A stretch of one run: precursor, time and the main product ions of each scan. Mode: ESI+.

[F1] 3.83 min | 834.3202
239.9759 ... 15%; 301.0841 ... 22%; 317.0614 ... 17%; 319.0966 ... 29%; 345.0559 ... 17%; 346.0701 ... 60%; 349.0565 ... 19%; 364.0802 ... 77%; 365.0777 ... 18%; 526.0918 ... 17%; 544.1640 ... 13%; 588.1633 ... 16%; 590.1896 ... 100%; 591.1927 ... 25%

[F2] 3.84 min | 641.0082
283.0745 ... 17%; 295.1933 ... 17%; 309.9463 ... 16%; 385.2301 ... 15%; 393.3069 ... 21%; 395.9637 ... 17%; 500.1141 ... 18%; 524.0033 ... 16%; 593.2275 ... 15%; 602.0166 ... 41%; 603.0193 ... 27%; 613.5634 ... 16%; 623.0748 ... 16%; 641.0013 ... 100%

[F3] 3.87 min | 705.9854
120.9971 ... 11%; 268.9194 ... 10%; 414.4466 ... 10%; 519.6797 ... 11%; 543.0148 ... 11%; 549.0278 ... 10%; 562.0139 ... 13%; 579.9820 ... 11%; 602.0115 ... 15%; 622.0204 ... 11%; 644.0076 ... 100%; 645.0183 ... 13%; 698.0133 ... 10%; 705.9796 ... 41%

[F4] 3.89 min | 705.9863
313.9181 ... 12%; 330.8542 ... 13%; 386.8489 ... 14%; 397.4223 ... 10%; 437.7079 ... 14%; 518.0021 ... 16%; 602.0196 ... 25%; 617.8052 ... 11%; 635.1094 ... 11%; 637.9814 ... 12%; 644.0074 ... 100%; 645.0115 ... 19%; 647.0262 ... 13%; 705.9774 ... 60%

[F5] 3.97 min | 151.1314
92.0585 ... 6%; 105.0722 ... 7%; 106.0653 ... 6%; 110.0024 ... 5%; 120.0817 ... 8%; 122.0965 ... 4%; 128.0251 ... 6%; 132.0079 ... 10%; 134.0978 ... 36%; 135.0639 ... 5%; 135.1038 ... 100%; 136.1058 ... 10%; 137.1068 ... 4%; 151.1296 ... 36%

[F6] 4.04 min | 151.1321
103.0542 ... 8%; 110.0093 ... 8%; 111.0086 ... 7%; 117.0672 ... 8%; 120.0800 ... 15%; 122.0195 ... 9%; 122.0942 ... 13%; 123.0704 ... 10%; 132.0027 ... 9%; 134.0956 ... 57%; 134.9395 ... 8%; 135.1040 ... 100%; 136.1070 ... 24%; 151.1297 ... 35%

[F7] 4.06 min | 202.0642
101.9466 ... 45%; 117.9330 ... 49%; 130.0650 ... 100%; 138.0313 ... 29%; 156.9787 ... 27%; 157.0750 ... 32%; 180.0592 ... 53%; 181.0246 ... 30%; 189.0235 ... 27%; 189.0645 ... 51%; 193.0314 ... 28%; 193.0588 ... 32%; 197.0391 ... 27%; 198.0683 ... 29%

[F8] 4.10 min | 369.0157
206.9722 ... 43%; 250.0940 ... 47%; 254.9268 ... 44%; 320.0018 ... 50%; 320.0587 ... 45%; 325.8849 ... 48%; 331.0006 ... 72%; 338.9962 ... 78%; 341.2335 ... 76%; 348.6999 ... 52%; 349.0063 ... 100%; 355.9575 ... 61%; 360.0109 ... 46%; 360.2438 ... 51%

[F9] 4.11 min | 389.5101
101.9480 ... 39%; 149.0206 ... 56%; 242.1142 ... 36%; 264.1209 ... 39%; 283.0686 ... 39%; 286.9329 ... 37%; 287.0812 ... 37%; 330.1453 ... 45%; 338.0012 ... 45%; 349.0009 ... 40%; 355.9589 ... 39%; 358.0036 ... 64%; 360.0015 ... 38%; 369.0222 ... 100%

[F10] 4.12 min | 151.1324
110.0063 ... 6%; 118.0686 ... 5%; 120.0807 ... 11%; 121.0826 ... 5%; 128.9907 ... 4%; 132.0040 ... 6%; 134.0968 ... 40%; 135.0038 ... 5%; 135.1035 ... 100%; 135.1279 ... 6%; 136.1080 ... 12%; 138.1015 ... 5%; 148.1160 ... 5%; 151.1293 ... 35%

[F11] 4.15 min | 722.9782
173.0572 ... 8%; 292.9922 ... 10%; 336.9493 ... 9%; 350.9407 ... 10%; 389.4527 ... 10%; 414.2605 ... 9%; 425.2202 ... 10%; 452.0089 ... 13%; 590.7535 ... 9%; 610.1523 ... 9%; 640.7950 ... 12%; 644.0095 ... 100%; 644.9959 ... 20%; 646.0046 ... 9%

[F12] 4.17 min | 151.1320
106.0650 ... 4%; 110.0107 ... 5%; 118.0642 ... 4%; 121.0301 ... 4%; 128.0193 ... 5%; 131.9207 ... 4%; 132.0785 ... 4%; 134.0947 ... 32%; 134.9437 ... 5%; 135.1036 ... 100%; 136.1057 ... 8%; 148.1111 ... 4%; 149.0280 ... 4%; 151.1303 ... 33%

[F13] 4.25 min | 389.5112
149.0210 ... 100%; 273.8867 ... 52%; 275.0175 ... 42%; 287.1655 ... 42%; 298.9013 ... 45%; 309.9569 ... 41%; 350.3144 ... 56%; 355.9486 ... 47%; 356.4388 ... 43%; 356.8710 ... 44%; 360.2443 ... 65%; 367.9830 ... 43%; 369.9901 ... 44%; 381.8472 ... 41%

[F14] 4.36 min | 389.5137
149.0214 ... 92%; 248.9874 ... 57%; 270.9894 ... 63%; 303.1074 ... 54%; 303.3043 ... 63%; 323.8009 ... 65%; 328.9458 ... 63%; 351.0189 ... 73%; 351.2538 ... 58%; 360.0070 ... 100%; 366.0936 ... 58%; 367.0140 ... 56%; 369.0156 ... 65%; 379.9983 ... 55%

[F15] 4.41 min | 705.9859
220.9877 ... 13%; 265.0045 ... 9%; 303.1656 ... 9%; 474.9460 ... 14%; 495.9482 ... 9%; 500.0029 ... 9%; 504.2171 ... 12%; 582.0104 ... 9%; 602.0225 ... 34%; 644.0080 ... 100%; 645.0049 ... 35%; 668.9309 ... 9%; 685.9648 ... 9%; 705.9840 ... 25%

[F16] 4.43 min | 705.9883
419.9504 ... 10%; 455.9902 ... 12%; 543.4322 ... 10%; 581.9957 ... 15%; 583.0149 ... 11%; 602.0196 ... 19%; 603.0140 ... 10%; 622.9106 ... 17%; 623.0249 ... 11%; 644.0118 ... 100%; 645.0102 ... 15%; 647.0059 ... 12%; 662.8912 ... 10%; 695.0928 ... 10%

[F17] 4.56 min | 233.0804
118.0643 ... 11%; 127.9800 ... 9%; 157.0735 ... 9%; 158.9221 ... 10%; 164.0432 ... 9%; 165.0925 ... 8%; 189.0400 ... 9%; 189.1221 ... 10%; 191.9791 ... 8%; 207.1440 ... 9%; 209.0762 ... 10%; 223.0814 ... 9%; 228.9557 ... 9%; 233.0769 ... 100%

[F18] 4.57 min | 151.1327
104.0486 ... 4%; 107.0748 ... 4%; 112.0322 ... 5%; 119.0697 ... 4%; 120.0802 ... 7%; 121.0432 ... 5%; 122.0964 ... 5%; 129.9894 ... 5%; 131.9998 ... 14%; 134.0962 ... 43%; 135.1033 ... 100%; 136.1063 ... 23%; 138.0898 ... 5%; 151.1318 ... 15%

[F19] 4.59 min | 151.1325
107.0871 ... 8%; 109.0879 ... 9%; 110.0065 ... 8%; 115.0583 ... 9%; 116.9359 ... 7%; 120.0765 ... 27%; 121.0861 ... 9%; 132.0029 ... 7%; 134.0960 ... 52%; 135.1028 ... 100%; 136.1053 ... 26%; 139.0620 ... 7%; 148.1086 ... 9%; 151.1302 ... 43%

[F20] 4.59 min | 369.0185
169.0151 ... 33%; 179.1204 ... 33%; 181.0861 ... 31%; 223.8727 ... 32%; 248.9219 ... 37%; 272.9290 ... 41%; 330.9875 ... 31%; 334.9283 ... 35%; 349.0059 ... 100%; 350.9033 ... 33%; 352.8856 ... 34%; 358.0308 ... 32%; 364.1486 ... 55%; 367.1321 ... 35%

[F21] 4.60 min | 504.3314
146.9917 ... 9%; 210.1843 ... 11%; 220.9374 ... 8%; 235.1181 ... 100%; 236.1207 ... 25%; 237.1235 ... 10%; 254.9865 ... 9%; 267.0917 ... 8%; 270.2148 ... 16%; 270.9173 ... 9%; 287.0912 ... 9%; 416.0283 ... 9%; 419.4124 ... 11%; 502.7614 ... 9%

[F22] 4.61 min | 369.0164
162.0331 ... 30%; 165.1026 ... 29%; 225.9918 ... 28%; 252.9313 ... 34%; 259.1056 ... 29%; 297.9866 ... 30%; 309.2214 ... 28%; 323.2283 ... 29%; 329.9584 ... 27%; 329.9932 ... 28%; 330.9981 ... 28%; 338.9986 ... 45%; 339.9961 ... 30%; 348.9995 ... 100%

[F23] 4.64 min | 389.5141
149.0209 ... 39%; 245.1303 ... 26%; 267.9510 ... 27%; 304.2164 ... 27%; 307.2543 ... 33%; 316.8622 ... 26%; 337.9800 ... 26%; 339.9917 ... 26%; 349.0013 ... 100%; 351.0076 ... 44%; 360.0170 ... 45%; 369.0067 ... 30%; 373.9560 ... 27%; 380.0175 ... 31%

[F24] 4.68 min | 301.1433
130.0646 ... 100%; 131.0648 ... 15%; 132.0784 ... 12%; 144.0794 ... 13%; 145.1061 ... 14%; 156.0974 ... 13%; 171.1121 ... 12%; 183.9684 ... 12%; 204.9312 ... 13%; 215.0547 ... 16%; 225.1638 ... 12%; 257.2541 ... 12%; 258.2414 ... 12%; 279.1184 ... 12%

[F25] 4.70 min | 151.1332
104.0525 ... 5%; 106.0647 ... 10%; 107.0685 ... 9%; 108.0779 ... 6%; 110.9725 ... 5%; 116.9875 ... 4%; 120.0792 ... 9%; 128.0340 ... 5%; 132.0012 ... 10%; 134.0958 ... 48%; 135.1036 ... 100%; 136.1062 ... 20%; 149.1202 ... 7%; 151.1303 ... 17%

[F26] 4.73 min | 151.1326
91.0548 ... 4%; 110.9771 ... 7%; 120.0818 ... 18%; 122.0216 ... 5%; 122.0942 ... 4%; 132.0028 ... 8%; 134.0966 ... 34%; 135.1039 ... 100%; 135.1471 ... 5%; 136.1067 ... 14%; 137.0323 ... 4%; 137.1138 ... 6%; 145.0797 ... 5%; 151.1295 ... 10%

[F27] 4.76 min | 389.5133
149.0225 ... 79%; 167.0313 ... 62%; 235.9756 ... 45%; 259.1153 ... 51%; 339.9978 ... 100%; 342.2392 ... 69%; 348.4210 ... 48%; 349.0071 ... 63%; 349.1012 ... 48%; 360.0119 ... 89%; 360.1114 ... 55%; 375.6848 ... 45%; 377.1598 ... 67%; 380.9997 ... 51%

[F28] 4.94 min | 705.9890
261.0989 ... 7%; 328.2206 ... 9%; 341.9100 ... 8%; 444.0555 ... 9%; 515.3065 ... 8%; 523.7391 ... 7%; 598.6446 ... 12%; 602.0215 ... 13%; 603.0154 ... 8%; 622.0271 ... 9%; 644.0022 ... 100%; 645.0096 ... 14%; 649.9202 ... 7%; 690.0286 ... 8%

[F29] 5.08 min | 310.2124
101.9480 ... 8%; 115.0369 ... 7%; 161.0568 ... 7%; 162.9642 ... 7%; 193.9281 ... 9%; 227.1752 ... 9%; 234.0841 ... 6%; 237.1113 ... 7%; 250.1771 ... 100%; 251.1802 ... 28%; 288.9388 ... 7%; 293.1250 ... 6%; 298.2170 ... 6%; 304.0986 ... 7%

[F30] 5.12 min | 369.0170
246.9242 ... 39%; 247.9321 ... 37%; 292.9332 ... 34%; 310.9844 ... 32%; 329.0072 ... 32%; 339.0053 ... 31%; 339.9956 ... 32%; 341.2365 ... 56%; 344.9406 ... 32%; 348.0038 ... 39%; 349.0018 ... 100%; 355.9506 ... 45%; 359.2428 ... 34%; 360.0122 ... 68%

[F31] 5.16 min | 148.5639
93.0695 ... 6%; 100.9578 ... 5%; 106.0044 ... 9%; 107.0748 ... 5%; 110.0920 ... 5%; 120.0818 ... 8%; 121.0870 ... 4%; 124.0126 ... 6%; 128.9840 ... 6%; 131.9998 ... 7%; 134.0958 ... 41%; 135.1038 ... 100%; 136.1063 ... 11%; 147.0546 ... 4%

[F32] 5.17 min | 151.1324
92.0490 ... 5%; 107.0872 ... 4%; 115.0540 ... 4%; 119.0676 ... 4%; 120.0807 ... 12%; 121.0389 ... 5%; 121.0848 ... 8%; 122.0987 ... 5%; 129.0201 ... 5%; 132.0831 ... 5%; 134.0952 ... 35%; 135.1040 ... 100%; 149.1147 ... 5%; 151.1301 ... 19%

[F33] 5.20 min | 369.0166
109.1025 ... 50%; 156.9987 ... 49%; 271.0419 ... 53%; 287.9857 ... 49%; 316.9542 ... 60%; 328.6680 ... 66%; 328.9876 ... 53%; 329.9501 ... 74%; 337.9950 ... 58%; 340.0030 ... 99%; 348.0141 ... 94%; 357.0215 ... 55%; 358.0083 ... 100%; 360.0116 ... 95%

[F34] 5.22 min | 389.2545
134.0596 ... 16%; 149.0218 ... 23%; 174.0981 ... 15%; 185.0850 ... 13%; 288.9895 ... 14%; 302.1342 ... 17%; 328.9634 ... 17%; 349.0003 ... 18%; 358.0110 ... 13%; 359.2453 ... 13%; 365.2546 ... 16%; 367.9907 ... 14%; 369.0162 ... 14%; 389.2502 ... 100%

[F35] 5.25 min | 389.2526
149.0212 ... 47%; 155.0472 ... 28%; 215.0840 ... 26%; 265.9241 ... 34%; 297.9867 ... 27%; 307.9839 ... 26%; 338.0032 ... 33%; 349.0051 ... 27%; 358.0072 ... 27%; 360.0136 ... 48%; 364.8705 ... 28%; 369.0107 ... 27%; 371.0013 ... 30%; 389.2468 ... 100%

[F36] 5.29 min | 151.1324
93.0695 ... 5%; 106.0639 ... 9%; 116.9273 ... 5%; 120.0827 ... 9%; 120.9841 ... 5%; 122.0679 ... 7%; 130.9624 ... 5%; 132.0020 ... 7%; 133.0110 ... 5%; 134.0968 ... 40%; 135.1043 ... 100%; 136.1057 ... 29%; 137.0603 ... 8%; 151.1293 ... 28%

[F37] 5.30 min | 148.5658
56.9602 ... 6%; 106.0065 ... 6%; 113.9615 ... 6%; 120.0824 ... 9%; 122.1009 ... 5%; 124.0174 ... 6%; 128.9500 ... 5%; 132.0030 ... 3%; 132.0624 ... 3%; 134.0957 ... 36%; 135.1039 ... 100%; 136.0185 ... 6%; 136.1093 ... 6%

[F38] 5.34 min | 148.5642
92.0603 ... 4%; 98.9620 ... 3%; 106.0650 ... 7%; 108.0827 ... 4%; 120.0772 ... 6%; 124.0122 ... 2%; 125.0209 ... 3%; 129.9621 ... 3%; 132.0007 ... 3%; 132.0720 ... 3%; 134.0948 ... 17%; 135.1036 ... 100%; 136.0835 ... 3%; 136.1070 ... 3%

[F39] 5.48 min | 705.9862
169.9583 ... 14%; 275.1647 ... 11%; 356.8372 ... 10%; 364.9543 ... 10%; 368.8617 ... 13%; 372.8476 ... 10%; 393.9717 ... 11%; 428.9587 ... 11%; 596.9953 ... 16%; 602.0153 ... 24%; 644.0133 ... 100%; 645.0104 ... 26%; 670.9093 ... 11%; 703.4189 ... 13%

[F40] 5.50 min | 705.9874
324.9658 ... 9%; 377.4267 ... 15%; 392.1988 ... 9%; 459.5545 ... 11%; 521.5782 ... 9%; 577.9185 ... 10%; 582.0269 ... 18%; 625.6908 ... 9%; 644.0090 ... 100%; 645.0114 ... 13%; 646.0468 ... 11%; 667.9844 ... 10%; 685.0662 ... 14%; 705.9791 ... 14%

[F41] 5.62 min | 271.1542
107.0480 ... 84%; 109.1128 ... 76%; 151.0831 ... 84%; 158.9321 ... 72%; 173.1173 ... 72%; 175.1026 ... 84%; 188.9168 ... 79%; 202.0372 ... 74%; 210.1451 ... 90%; 220.0686 ... 99%; 229.2406 ... 100%; 241.9408 ... 79%; 248.2280 ... 94%; 266.9747 ... 78%

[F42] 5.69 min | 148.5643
94.0628 ... 4%; 106.0066 ... 6%; 108.0821 ... 6%; 119.0176 ... 5%; 119.0871 ... 5%; 120.0805 ... 15%; 124.0177 ... 5%; 126.9644 ... 4%; 132.0044 ... 8%; 133.0867 ... 4%; 134.0977 ... 42%; 134.1265 ... 5%; 135.1045 ... 100%; 136.1091 ... 5%

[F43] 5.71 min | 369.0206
201.9920 ... 58%; 261.1826 ... 50%; 309.9534 ... 54%; 317.9941 ... 69%; 333.9467 ... 50%; 338.9998 ... 53%; 344.0367 ... 51%; 347.9998 ... 58%; 355.9530 ... 100%; 358.1278 ... 53%; 359.2510 ... 51%; 360.0061 ... 55%; 363.2303 ... 50%; 367.2428 ... 58%

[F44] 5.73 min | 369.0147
120.9777 ... 45%; 147.0786 ... 46%; 247.9352 ... 100%; 279.1585 ... 46%; 297.9868 ... 48%; 309.2040 ... 47%; 326.1328 ... 79%; 338.9211 ... 61%; 338.9955 ... 100%; 349.0001 ... 64%; 349.9682 ... 52%; 358.0136 ... 78%; 360.0081 ... 51%; 367.0063 ... 49%

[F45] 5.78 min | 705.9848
293.1965 ... 11%; 311.1704 ... 9%; 321.0953 ... 11%; 406.9452 ... 9%; 469.4496 ... 11%; 492.9878 ... 9%; 507.9736 ... 12%; 538.9094 ... 10%; 562.9178 ... 11%; 570.2128 ... 10%; 637.9566 ... 11%; 644.0038 ... 100%; 645.0111 ... 33%; 705.9771 ... 31%

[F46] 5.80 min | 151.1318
91.0530 ... 4%; 110.0065 ... 4%; 120.0803 ... 16%; 121.0836 ... 5%; 122.0634 ... 3%; 122.0964 ... 3%; 132.0090 ... 8%; 132.0807 ... 3%; 134.0959 ... 41%; 135.1042 ... 100%; 136.1055 ... 20%; 141.0144 ... 4%; 149.1179 ... 4%; 151.1322 ... 21%

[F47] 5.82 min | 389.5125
149.0210 ... 90%; 278.0822 ... 64%; 288.9897 ... 54%; 298.0005 ... 57%; 308.9486 ... 61%; 333.1514 ... 73%; 338.9028 ... 54%; 339.9918 ... 65%; 348.3245 ... 54%; 358.0067 ... 100%; 360.0047 ... 76%; 360.9542 ... 89%; 368.0708 ... 61%; 372.2059 ... 64%

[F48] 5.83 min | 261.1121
101.9520 ... 72%; 128.9567 ... 72%; 130.0665 ... 68%; 135.0939 ... 74%; 137.0067 ... 68%; 145.9512 ... 60%; 174.9841 ... 54%; 179.9644 ... 56%; 198.0125 ... 59%; 209.0761 ... 59%; 218.9186 ... 61%; 229.0990 ... 100%; 238.1636 ... 67%; 250.0216 ... 66%

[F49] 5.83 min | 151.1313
91.0549 ... 4%; 106.0657 ... 5%; 107.0705 ... 4%; 117.0677 ... 5%; 120.0792 ... 11%; 122.0980 ... 5%; 129.0200 ... 4%; 132.0043 ... 8%; 134.0941 ... 43%; 135.1034 ... 100%; 136.1065 ... 7%; 137.1209 ... 2%; 148.8944 ... 4%; 151.1293 ... 24%

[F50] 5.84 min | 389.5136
167.0349 ... 69%; 253.9167 ... 57%; 279.1518 ... 58%; 295.1968 ... 58%; 304.2234 ... 58%; 338.9871 ... 97%; 339.9955 ... 61%; 341.4244 ... 57%; 347.1740 ... 71%; 351.0013 ... 60%; 360.0134 ... 100%; 370.0053 ... 64%; 373.9703 ... 57%; 378.9949 ... 99%

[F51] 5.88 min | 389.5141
149.0212 ... 62%; 174.9105 ... 55%; 226.9114 ... 39%; 247.9356 ... 68%; 297.9972 ... 41%; 325.9820 ... 41%; 330.9957 ... 52%; 338.0012 ... 45%; 339.0034 ... 46%; 342.8861 ... 47%; 348.9980 ... 100%; 355.9557 ... 66%; 358.0095 ... 40%; 373.9690 ... 83%

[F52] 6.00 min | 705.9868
259.0418 ... 12%; 345.7629 ... 12%; 444.1607 ... 13%; 475.9401 ... 16%; 521.0695 ... 12%; 539.9820 ... 15%; 602.0292 ... 18%; 622.0150 ... 14%; 623.6120 ... 16%; 626.0894 ... 14%; 644.0081 ... 100%; 645.0159 ... 40%; 673.8665 ... 13%; 705.9810 ... 28%

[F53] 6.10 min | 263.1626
133.9652 ... 35%; 141.0924 ... 27%; 146.9942 ... 28%; 164.0355 ... 35%; 175.0131 ... 27%; 183.0168 ... 34%; 189.0536 ... 37%; 210.1797 ... 35%; 214.9235 ... 34%; 232.8889 ... 33%; 261.1021 ... 35%; 261.1240 ... 35%; 261.1454 ... 31%; 263.1608 ... 100%

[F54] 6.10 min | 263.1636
101.9546 ... 11%; 114.9153 ... 10%; 146.9966 ... 9%; 175.9648 ... 11%; 183.9820 ... 10%; 193.0063 ... 9%; 206.8548 ... 9%; 228.0970 ... 11%; 231.0128 ... 12%; 242.0956 ... 9%; 243.1155 ... 9%; 252.0239 ... 11%; 261.1297 ... 37%; 263.1605 ... 100%

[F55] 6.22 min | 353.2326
113.9466 ... 6%; 171.0887 ... 5%; 173.0676 ... 5%; 226.9773 ... 6%; 237.1235 ... 5%; 241.1243 ... 5%; 273.0277 ... 6%; 295.2003 ... 5%; 303.1864 ... 5%; 332.0935 ... 5%; 334.2004 ... 6%; 336.9711 ... 5%; 351.1995 ... 6%; 353.2275 ... 100%

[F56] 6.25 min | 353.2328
101.9480 ... 11%; 120.0882 ... 11%; 185.9526 ... 10%; 187.0287 ... 12%; 267.2642 ... 10%; 270.1252 ... 10%; 292.9001 ... 10%; 296.0797 ... 13%; 309.9359 ... 10%; 316.9509 ... 11%; 327.9899 ... 10%; 329.1407 ... 10%; 351.2005 ... 10%; 353.2286 ... 100%

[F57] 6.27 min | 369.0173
229.9222 ... 70%; 254.9199 ... 79%; 272.9456 ... 59%; 293.9383 ... 62%; 325.9784 ... 63%; 327.9036 ... 62%; 330.0116 ... 61%; 338.9982 ... 64%; 349.0165 ... 62%; 349.2130 ... 79%; 351.1906 ... 60%; 355.9456 ... 74%; 358.0119 ... 100%; 369.0146 ... 70%

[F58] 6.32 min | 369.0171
197.9731 ... 28%; 210.9161 ... 28%; 212.9209 ... 28%; 247.9304 ... 33%; 249.9052 ... 27%; 252.1344 ... 29%; 271.9633 ... 29%; 308.9979 ... 28%; 338.9992 ... 27%; 340.1056 ... 32%; 341.2389 ... 30%; 348.0035 ... 27%; 349.0067 ... 100%; 360.0050 ... 49%

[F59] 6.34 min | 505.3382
130.0665 ... 13%; 138.0663 ... 10%; 277.3425 ... 13%; 279.1385 ... 13%; 291.9539 ... 11%; 302.9889 ... 12%; 318.9630 ... 15%; 330.2428 ... 11%; 360.2512 ... 12%; 374.1743 ... 11%; 417.0153 ... 12%; 500.2789 ... 11%; 503.2925 ... 16%; 505.3323 ... 100%

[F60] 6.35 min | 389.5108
130.0620 ... 31%; 135.0130 ... 30%; 309.0010 ... 35%; 326.2621 ... 34%; 339.0017 ... 32%; 339.9954 ... 34%; 340.9723 ... 39%; 349.0075 ... 69%; 349.0826 ... 39%; 355.9391 ... 31%; 358.0123 ... 51%; 360.0096 ... 100%; 367.1473 ... 37%; 369.9861 ... 37%

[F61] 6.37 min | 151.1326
91.0511 ... 5%; 92.0565 ... 5%; 93.0560 ... 5%; 94.0647 ... 8%; 120.0795 ... 19%; 121.0811 ... 5%; 124.0723 ... 5%; 132.0043 ... 9%; 134.0961 ... 33%; 134.9668 ... 5%; 135.1034 ... 100%; 136.1061 ... 23%; 138.0897 ... 5%; 151.1301 ... 44%

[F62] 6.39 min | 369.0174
100.9737 ... 74%; 123.0152 ... 66%; 214.9294 ... 56%; 247.9301 ... 98%; 266.9974 ... 58%; 271.9304 ... 85%; 299.9136 ... 62%; 330.9902 ... 100%; 339.0030 ... 71%; 349.0033 ... 90%; 355.9467 ... 74%; 356.2396 ... 54%; 358.0086 ... 60%; 360.9088 ... 53%

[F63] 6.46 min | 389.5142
119.0828 ... 45%; 120.9950 ... 39%; 145.0871 ... 45%; 149.0239 ... 79%; 287.9419 ... 43%; 297.9903 ... 82%; 308.0784 ... 45%; 344.3322 ... 40%; 345.8665 ... 40%; 348.9984 ... 100%; 357.0027 ... 45%; 360.0098 ... 45%; 363.2418 ... 46%; 376.0170 ... 41%

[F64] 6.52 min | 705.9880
135.0014 ... 8%; 329.7511 ... 9%; 395.2274 ... 10%; 427.0152 ... 8%; 511.0461 ... 8%; 517.9935 ... 10%; 563.5648 ... 8%; 602.0209 ... 15%; 602.0670 ... 9%; 603.0008 ... 9%; 605.8337 ... 9%; 644.0093 ... 100%; 645.0147 ... 24%; 705.9880 ... 18%

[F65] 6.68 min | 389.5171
109.0671 ... 89%; 149.0293 ... 87%; 175.0790 ... 82%; 275.0440 ... 85%; 297.9834 ... 90%; 330.9918 ... 90%; 334.9395 ... 80%; 340.0049 ... 85%; 347.0037 ... 94%; 348.9927 ... 100%; 349.1274 ... 80%; 354.0607 ... 92%; 360.0076 ... 81%; 369.0231 ... 83%

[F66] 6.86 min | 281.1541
129.0924 ... 72%; 149.0207 ... 83%; 155.1117 ... 92%; 157.9025 ... 100%; 160.1085 ... 81%; 179.1044 ... 82%; 197.9173 ... 75%; 203.0767 ... 87%; 212.9703 ... 69%; 224.1438 ... 86%; 234.9984 ... 90%; 240.1516 ... 79%; 241.1789 ... 74%; 243.0999 ... 72%

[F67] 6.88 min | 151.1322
106.0607 ... 4%; 108.0800 ... 3%; 111.0065 ... 3%; 112.1291 ... 3%; 120.0809 ... 10%; 122.0591 ... 3%; 122.0987 ... 7%; 127.0025 ... 3%; 132.0027 ... 6%; 134.0953 ... 32%; 134.1496 ... 3%; 135.1040 ... 100%; 136.1052 ... 12%; 151.1305 ... 16%

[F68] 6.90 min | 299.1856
133.0982 ... 8%; 148.9503 ... 9%; 151.1443 ... 8%; 170.9638 ... 9%; 181.1317 ... 9%; 202.9775 ... 9%; 227.1723 ... 8%; 232.1152 ... 9%; 233.9441 ... 9%; 257.2466 ... 16%; 258.2808 ... 8%; 275.2550 ... 15%; 280.0904 ... 8%; 299.1820 ... 100%

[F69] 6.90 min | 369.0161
139.1395 ... 48%; 157.1034 ... 55%; 157.9077 ... 51%; 172.9891 ... 47%; 291.0333 ... 53%; 308.9942 ... 78%; 315.1890 ... 52%; 316.9439 ... 48%; 328.9856 ... 48%; 334.7646 ... 50%; 338.9945 ... 63%; 339.1448 ... 50%; 349.0022 ... 100%; 359.0359 ... 58%

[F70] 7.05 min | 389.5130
120.9775 ... 76%; 149.0229 ... 72%; 151.0758 ... 88%; 194.9243 ... 75%; 259.9232 ... 79%; 294.9028 ... 73%; 317.9615 ... 74%; 318.6538 ... 91%; 332.9410 ... 80%; 351.0000 ... 82%; 360.0154 ... 100%; 368.7202 ... 75%; 369.9954 ... 85%; 377.9463 ... 73%

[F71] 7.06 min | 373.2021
167.9998 ... 52%; 210.9421 ... 46%; 229.9214 ... 63%; 234.9130 ... 47%; 248.9873 ... 47%; 309.0920 ... 44%; 326.9527 ... 47%; 328.9966 ... 55%; 329.9928 ... 51%; 336.0329 ... 46%; 338.9211 ... 49%; 348.0116 ... 84%; 349.0075 ... 100%; 351.0301 ... 49%

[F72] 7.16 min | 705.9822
357.1832 ... 14%; 380.1653 ... 14%; 458.8083 ... 16%; 572.7393 ... 17%; 588.4292 ... 13%; 597.8466 ... 15%; 602.0197 ... 15%; 602.5760 ... 13%; 615.8829 ... 14%; 644.0043 ... 100%; 645.0004 ... 31%; 645.7568 ... 14%; 703.4137 ... 12%; 705.9827 ... 26%

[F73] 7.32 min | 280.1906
149.0246 ... 17%; 154.0650 ... 10%; 194.9355 ... 10%; 195.9231 ... 10%; 197.9704 ... 10%; 198.1776 ... 11%; 217.0558 ... 9%; 219.2045 ... 10%; 253.9739 ... 10%; 261.1794 ... 9%; 266.9423 ... 11%; 268.2415 ... 10%; 275.9921 ... 10%; 280.1895 ... 100%

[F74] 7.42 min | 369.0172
120.9797 ... 36%; 229.9281 ... 72%; 247.9427 ... 39%; 271.1335 ... 36%; 280.9472 ... 36%; 326.0214 ... 46%; 327.2263 ... 53%; 328.6643 ... 43%; 338.9971 ... 70%; 339.9983 ... 42%; 342.1161 ... 38%; 343.9666 ... 36%; 346.0255 ... 39%; 349.0011 ... 100%

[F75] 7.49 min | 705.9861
309.1691 ... 11%; 359.9478 ... 12%; 393.9901 ... 12%; 408.8222 ... 10%; 410.2076 ... 10%; 412.3709 ... 12%; 469.9466 ... 12%; 586.0273 ... 10%; 622.0471 ... 12%; 644.0151 ... 100%; 645.0107 ... 15%; 651.9920 ... 13%; 704.0206 ... 14%; 705.9800 ... 30%

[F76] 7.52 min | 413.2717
95.0847 ... 11%; 110.9771 ... 12%; 153.1572 ... 15%; 195.9843 ... 13%; 203.1788 ... 15%; 233.2110 ... 11%; 240.8863 ... 14%; 271.2232 ... 100%; 272.2325 ... 18%; 295.1866 ... 15%; 380.3785 ... 15%; 388.2712 ... 13%; 394.1995 ... 13%; 413.2675 ... 13%

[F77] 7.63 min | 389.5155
95.0905 ... 59%; 125.9886 ... 49%; 149.0235 ... 100%; 228.9395 ... 62%; 320.9959 ... 52%; 323.1388 ... 52%; 329.2128 ... 54%; 330.9921 ... 63%; 333.6550 ... 54%; 349.0095 ... 52%; 350.9967 ... 55%; 357.0097 ... 52%; 357.4014 ... 58%; 374.9617 ... 50%

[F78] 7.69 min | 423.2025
209.0505 ... 16%; 221.1418 ... 17%; 238.1147 ... 16%; 264.9465 ... 14%; 274.8927 ... 13%; 296.1906 ... 16%; 314.2113 ... 16%; 331.2159 ... 45%; 341.1969 ... 17%; 359.2023 ... 14%; 370.2852 ... 13%; 381.1907 ... 17%; 393.1614 ... 18%; 423.1968 ... 100%

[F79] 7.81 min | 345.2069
106.0783 ... 10%; 167.0083 ... 9%; 186.9716 ... 10%; 212.1087 ... 10%; 220.9642 ... 9%; 228.1483 ... 15%; 276.9518 ... 8%; 287.1590 ... 10%; 305.2485 ... 10%; 306.0035 ... 9%; 314.0262 ... 12%; 325.9354 ... 10%; 333.2008 ... 9%; 345.2039 ... 100%

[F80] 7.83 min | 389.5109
193.1253 ... 50%; 285.1995 ... 50%; 314.8571 ... 54%; 320.9924 ... 58%; 322.9529 ... 50%; 325.0126 ... 54%; 332.6779 ... 51%; 342.9893 ... 49%; 349.0027 ... 100%; 349.7823 ... 51%; 351.9557 ... 47%; 367.0104 ... 49%; 370.0286 ... 57%; 380.0063 ... 50%

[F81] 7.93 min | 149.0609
94.0802 ... 2%; 106.0681 ... 2%; 109.0817 ... 2%; 115.0520 ... 3%; 120.0806 ... 6%; 121.0285 ... 2%; 121.0827 ... 1%; 122.1009 ... 2%; 123.1014 ... 2%; 128.9523 ... 2%; 132.0003 ... 4%; 134.0961 ... 30%; 135.1038 ... 100%; 136.1076 ... 5%

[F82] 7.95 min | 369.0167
112.9399 ... 48%; 120.9754 ... 47%; 128.0365 ... 49%; 257.0216 ... 44%; 292.9175 ... 44%; 311.9482 ... 44%; 314.0526 ... 46%; 316.9406 ... 44%; 324.1917 ... 45%; 330.0154 ... 56%; 340.0032 ... 56%; 348.9979 ... 100%; 358.0136 ... 47%; 369.0188 ... 48%

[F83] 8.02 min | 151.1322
106.0640 ... 3%; 107.0725 ... 3%; 110.0118 ... 3%; 118.0657 ... 5%; 120.0794 ... 7%; 121.0872 ... 3%; 123.1014 ... 3%; 128.0657 ... 2%; 134.0963 ... 32%; 135.1041 ... 100%; 136.1056 ... 13%; 137.1070 ... 5%; 149.1326 ... 3%; 151.1307 ... 37%

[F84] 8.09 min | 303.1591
140.8964 ... 13%; 169.0955 ... 14%; 211.1543 ... 15%; 215.1405 ... 12%; 223.1440 ... 14%; 237.1605 ... 12%; 242.8923 ... 12%; 242.9233 ... 12%; 245.1867 ... 13%; 262.8708 ... 13%; 273.8243 ... 12%; 284.2895 ... 12%; 301.1767 ... 16%; 303.1566 ... 100%

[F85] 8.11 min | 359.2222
124.0217 ... 4%; 129.0744 ... 4%; 155.0820 ... 3%; 167.0598 ... 3%; 178.0753 ... 4%; 179.0688 ... 4%; 201.0824 ... 5%; 212.0566 ... 3%; 240.8958 ... 4%; 247.9367 ... 3%; 303.2387 ... 4%; 339.2000 ... 4%; 357.2034 ... 12%; 359.2188 ... 100%

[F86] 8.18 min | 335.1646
117.0738 ... 7%; 173.1306 ... 8%; 182.9281 ... 8%; 201.9384 ... 7%; 261.1892 ... 7%; 263.9561 ... 7%; 291.0063 ... 9%; 291.1930 ... 8%; 293.9810 ... 8%; 312.9284 ... 7%; 324.7221 ... 8%; 331.2167 ... 8%; 333.2022 ... 11%; 335.1604 ... 100%

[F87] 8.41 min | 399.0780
105.0335 ... 23%; 149.0596 ... 43%; 150.0616 ... 27%; 160.9912 ... 56%; 179.0006 ... 19%; 197.0103 ... 20%; 215.0222 ... 32%; 337.0937 ... 25%; 339.1999 ... 18%; 347.9868 ... 19%; 359.0098 ... 21%; 371.0755 ... 18%; 377.9979 ... 18%; 399.0729 ... 100%

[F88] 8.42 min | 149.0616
94.0744 ... 2%; 105.0328 ... 18%; 106.0386 ... 4%; 106.0635 ... 3%; 107.0735 ... 2%; 108.0801 ... 2%; 119.0702 ... 2%; 120.0809 ... 9%; 124.0153 ... 2%; 132.0041 ... 3%; 134.0965 ... 25%; 135.1038 ... 100%; 136.1072 ... 15%; 149.0593 ... 26%

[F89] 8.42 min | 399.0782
105.0325 ... 22%; 149.0604 ... 36%; 150.0600 ... 14%; 160.9892 ... 48%; 161.0165 ... 12%; 179.0002 ... 19%; 197.0172 ... 12%; 215.0171 ... 11%; 337.0997 ... 12%; 368.9952 ... 14%; 378.0163 ... 13%; 379.3093 ... 22%; 389.0935 ... 14%; 399.0734 ... 100%

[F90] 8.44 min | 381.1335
203.1393 ... 6%; 318.2799 ... 7%; 319.2762 ... 8%; 332.2099 ... 6%; 339.9995 ... 6%; 343.2192 ... 13%; 346.2724 ... 10%; 347.2819 ... 6%; 353.1291 ... 6%; 361.0243 ... 10%; 364.2876 ... 9%; 365.2846 ... 6%; 379.1883 ... 6%; 381.1299 ... 100%

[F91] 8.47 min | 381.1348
194.0612 ... 8%; 215.1076 ... 9%; 267.1082 ... 9%; 295.1946 ... 15%; 313.9467 ... 8%; 317.9085 ... 9%; 320.9104 ... 8%; 321.0138 ... 8%; 329.0002 ... 8%; 329.2520 ... 12%; 334.1970 ... 8%; 359.0136 ... 14%; 365.3189 ... 8%; 381.1294 ... 100%

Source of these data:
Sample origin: Veillonella sp. 6127
Instrument: maXis
Material: biofilm extract
Study: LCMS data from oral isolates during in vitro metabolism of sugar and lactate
